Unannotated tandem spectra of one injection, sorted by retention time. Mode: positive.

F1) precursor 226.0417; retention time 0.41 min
**Vs [>60%]** 209.014; 111.045
**M [5-25%]** 210.018; 112.048
**W [<5%]** 129.060; 209.153

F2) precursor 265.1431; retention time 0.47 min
**Vs [>60%]** 138.056
**M [5-25%]** 145.051; 265.143; 85.029; 180.090; 128.119; 139.058; 163.062; 127.039
**W [<5%]** 177.054; 248.116

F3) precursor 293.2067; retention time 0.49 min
**Vs [>60%]** 128.120
**M [5-25%]** 129.123; 259.084; 199.063; 206.156; 112.039; 277.229
**W [<5%]** 111.044; 217.072; 107.050; 84.045; 149.098

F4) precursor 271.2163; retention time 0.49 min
**Vs [>60%]** 144.104
**M [5-25%]** 128.119; 145.107; 271.216
**W [<5%]** 131.073

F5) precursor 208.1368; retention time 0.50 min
**Vs [>60%]** 149.062
**S [25-60%]** 208.135
**M [5-25%]** 150.065
**W [<5%]** 105.033

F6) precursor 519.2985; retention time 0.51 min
**Vs [>60%]** 128.120
**S [25-60%]** 501.180
**M [5-25%]** 397.169; 299.203; 519.296; 231.124; 502.184; 129.123
**W [<5%]** 300.207; 241.218; 503.182; 227.167

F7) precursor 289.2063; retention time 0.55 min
**Vs [>60%]** 289.204
**S [25-60%]** 202.123
**M [5-25%]** 128.120; 131.050; 244.143; 272.175; 203.131
**W [<5%]** 219.155; 161.100; 115.087; 160.097; 114.105; 201.143; 143.119; 245.146; 203.156; 273.091; 123.119; 148.077; 109.105; 167.035; 88.077; 175.118

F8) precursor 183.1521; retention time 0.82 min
**Vs [>60%]** 156.139
**S [25-60%]** 183.152; 72.079
**W [<5%]** 141.958; 159.968; 73.083; 85.063

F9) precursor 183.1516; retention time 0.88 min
**Vs [>60%]** 156.139
**S [25-60%]** 72.081; 183.152
**M [5-25%]** 159.971; 142.965; 131.983; 73.084; 141.964
**W [<5%]** 179.066; 93.083; 125.987; 83.047; 165.105; 165.123; 169.049

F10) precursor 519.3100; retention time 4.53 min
**Vs [>60%]** 519.306; 261.165; 295.170
**S [25-60%]** 279.174; 461.231
**M [5-25%]** 355.187; 401.210; 171.117; 296.177; 262.172; 383.215; 443.226; 297.184; 121.065; 105.032; 251.179; 105.045; 339.199; 462.232; 137.097; 159.119; 327.196; 356.188; 188.114; 321.186
**W [<5%]** 280.185; 226.101; 313.159; 368.156; 169.095; 269.188; 233.198; 459.236; 246.147; 263.173; 223.148

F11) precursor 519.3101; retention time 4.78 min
**Vs [>60%]** 295.171; 519.305
**S [25-60%]** 261.165; 279.178; 461.235
**M [5-25%]** 355.190; 296.172; 443.227; 462.238; 401.215; 321.185; 105.032; 280.183
**W [<5%]** 297.186; 223.154; 253.128; 159.122; 171.120; 313.186; 402.216; 277.159; 257.115

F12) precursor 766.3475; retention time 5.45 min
**Vs [>60%]** 124.041; 706.322; 295.173
**S [25-60%]** 436.208; 267.175; 313.184; 106.030; 105.034; 277.161; 418.200; 766.339; 584.289
**M [5-25%]** 764.302; 524.262; 646.301; 506.251; 707.325; 558.246; 763.299; 125.042; 260.129; 454.217; 237.130; 250.170; 159.085; 542.252; 268.181; 296.172; 525.266; 417.208; 285.186; 253.160; 542.268; 249.166; 314.186; 419.207

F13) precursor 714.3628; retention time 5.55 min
**Vs [>60%]** 656.303; 714.363
**S [25-60%]** 596.285
**M [5-25%]** 420.216; 657.309; 311.166; 629.783; 279.026; 280.189; 561.241; 554.284; 294.209; 223.151; 224.153; 124.037; 252.181; 575.827; 623.856; 242.288; 600.651; 299.119; 478.227; 97.099; 237.158; 310.708; 711.967; 297.173; 185.109; 263.144; 279.172; 473.894; 135.003; 554.365; 628.298; 229.160; 536.266

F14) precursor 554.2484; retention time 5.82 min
**Vs [>60%]** 453.189; 393.168; 554.244
**S [25-60%]** 454.193
**M [5-25%]** 394.172; 333.147; 455.198; 365.172; 435.228
**W [<5%]** 495.238; 311.163

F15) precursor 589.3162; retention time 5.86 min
**Vs [>60%]** 589.312
**S [25-60%]** 158.001
**M [5-25%]** 313.190; 553.236; 336.167; 221.157; 251.150; 161.134; 311.165; 239.106; 116.107; 227.160; 215.144; 145.101; 197.092; 281.142; 215.109; 587.273; 185.093; 239.180; 99.044; 267.185; 275.963; 310.148; 207.115; 411.227; 490.257; 181.109; 273.107; 433.250; 163.042; 433.217; 177.092; 211.163; 296.163; 371.179

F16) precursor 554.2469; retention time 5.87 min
**Vs [>60%]** 453.190; 393.168; 554.245
**S [25-60%]** 454.192
**M [5-25%]** 394.171; 495.233; 435.231; 124.040; 333.146; 434.223; 365.174; 297.187
**W [<5%]** 395.176; 315.188; 314.181; 455.192; 493.219; 436.234; 433.218; 313.181; 393.229; 496.237

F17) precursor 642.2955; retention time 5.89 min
**Vs [>60%]** 124.041; 279.177
**S [25-60%]** 642.291; 297.187; 251.181
**M [5-25%]** 339.197; 280.180; 522.249; 269.192; 399.217; 420.217; 540.259; 402.206; 298.191; 480.237; 223.150; 410.234; 261.165; 462.229; 582.268; 173.135; 209.135; 315.196; 171.118; 106.029; 357.206; 329.213; 252.184; 125.044; 237.129; 523.251; 400.220; 311.201; 421.220; 237.166; 340.201

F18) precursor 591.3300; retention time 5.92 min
**Vs [>60%]** 433.219
**S [25-60%]** 295.179
**M [5-25%]** 591.322; 225.127; 531.234; 476.225; 315.199; 261.144; 509.891; 281.151; 135.082; 201.145; 118.089; 88.077; 285.196; 133.065; 119.993; 145.101; 525.230; 209.102; 221.131; 121.027; 150.105; 163.075; 215.150; 239.140; 245.137; 250.171; 279.146; 253.189; 340.913; 442.217; 455.258; 276.161; 371.218; 477.115

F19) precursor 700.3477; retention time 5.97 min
**Vs [>60%]** 642.291
**S [25-60%]** 279.180; 643.294; 124.040
**M [5-25%]** 399.210; 297.190; 295.170; 339.198; 644.297; 251.179; 522.244; 418.201; 540.258; 357.206; 640.267; 403.214; 538.242; 269.186; 106.029; 135.122; 163.079; 311.208
**W [<5%]** 355.199; 582.271; 437.229; 277.156; 420.220; 598.266; 223.154; 267.174; 124.063; 641.282; 88.074; 237.162; 109.066; 495.242

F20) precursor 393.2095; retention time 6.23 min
**Vs [>60%]** 293.156; 83.050
**M [5-25%]** 294.158; 247.146; 265.157; 275.147; 149.025; 293.192; 195.118; 365.221; 251.106; 207.119; 124.045; 376.197; 276.154; 232.125; 80.953; 334.178; 266.168; 185.140; 143.087; 248.157; 296.173; 366.223; 133.092; 167.038; 219.115
**W [<5%]** 209.140; 84.051; 375.195; 253.126; 109.032; 111.082; 311.228; 391.283; 313.170

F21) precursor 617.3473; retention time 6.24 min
**Vs [>60%]** 293.156; 124.041
**S [25-60%]** 495.239; 297.187; 105.035; 313.183
**M [5-25%]** 279.173; 496.241; 357.205; 339.194; 393.209; 275.146; 311.164; 83.049; 298.189; 294.161; 295.173; 331.192; 314.183; 121.101; 555.257; 269.192; 479.239; 139.114; 556.262; 265.160
**W [<5%]** 381.214; 435.221; 417.216; 539.264; 315.195; 285.184; 255.146; 247.145; 225.129; 395.184

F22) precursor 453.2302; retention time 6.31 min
**Vs [>60%]** 293.156
**M [5-25%]** 294.159; 83.048; 275.149; 265.159; 295.170; 161.062; 247.150; 293.202
**W [<5%]** 300.212; 237.171; 393.217; 248.151; 223.110; 251.144; 353.184

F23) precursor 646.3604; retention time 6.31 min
**Vs [>60%]** 88.076
**S [25-60%]** 309.149; 293.156
**M [5-25%]** 310.152; 327.160; 393.206; 281.152; 299.166; 345.174; 311.162; 467.204; 89.079; 105.033; 83.048; 187.079; 209.120
**W [<5%]** 468.210; 468.218; 351.162; 328.167; 381.199; 581.284; 449.188; 282.156

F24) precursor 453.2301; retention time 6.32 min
**Vs [>60%]** 293.155
**M [5-25%]** 294.158; 275.144; 295.174; 265.161; 83.049; 247.149
**W [<5%]** 353.177; 311.166; 393.209; 169.106

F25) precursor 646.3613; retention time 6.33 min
**Vs [>60%]** 88.076
**S [25-60%]** 293.155; 309.150
**M [5-25%]** 327.159; 311.163; 281.155; 310.151; 393.206; 328.164; 467.204; 105.035
**W [<5%]** 294.160; 581.273; 209.120; 89.081; 449.197; 83.047; 187.077; 263.147; 646.358; 282.158; 147.081

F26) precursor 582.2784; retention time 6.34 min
**Vs [>60%]** 481.221
**S [25-60%]** 411.180; 582.274; 193.086; 482.221
**M [5-25%]** 433.198; 493.219; 523.233; 393.168; 311.163; 412.184; 333.148; 483.222; 293.156; 294.160; 494.222; 434.198; 265.162; 351.161
**W [<5%]** 283.170; 481.282; 263.147; 521.248

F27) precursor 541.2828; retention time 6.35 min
**Vs [>60%]** 293.155
**S [25-60%]** 294.159
**M [5-25%]** 83.049; 275.145; 393.205; 265.161; 247.150
**W [<5%]** 152.072

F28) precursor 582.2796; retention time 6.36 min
**Vs [>60%]** 481.220
**S [25-60%]** 582.275; 411.178; 193.087; 482.221
**M [5-25%]** 493.218; 393.169; 433.198; 412.181; 523.228; 293.155; 351.160; 434.200; 294.156; 333.149; 194.087; 311.167; 494.225
**W [<5%]** 295.164; 483.226; 312.170; 83.050

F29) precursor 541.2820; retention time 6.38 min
**Vs [>60%]** 293.155
**M [5-25%]** 294.158; 83.049; 275.144; 393.208; 265.160
**W [<5%]** 247.149; 295.163

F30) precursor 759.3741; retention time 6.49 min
**Vs [>60%]** 295.172; 355.190
**S [25-60%]** 313.181; 670.320; 105.034; 277.159; 337.181; 671.332; 373.200
**M [5-25%]** 415.213; 197.122; 267.177; 503.273; 124.041; 249.166; 279.177; 383.222; 563.288; 109.103; 225.132; 610.298; 443.247; 485.250; 537.245; 685.322; 672.329; 297.182; 397.199; 625.302; 285.191; 171.122; 159.083; 399.199; 597.267; 237.130; 611.298

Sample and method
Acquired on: Maxis II q-TOF
Preparation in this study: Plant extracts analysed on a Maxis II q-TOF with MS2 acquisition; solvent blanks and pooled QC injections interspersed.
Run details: run type: pooled QC
Data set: Various plant parts
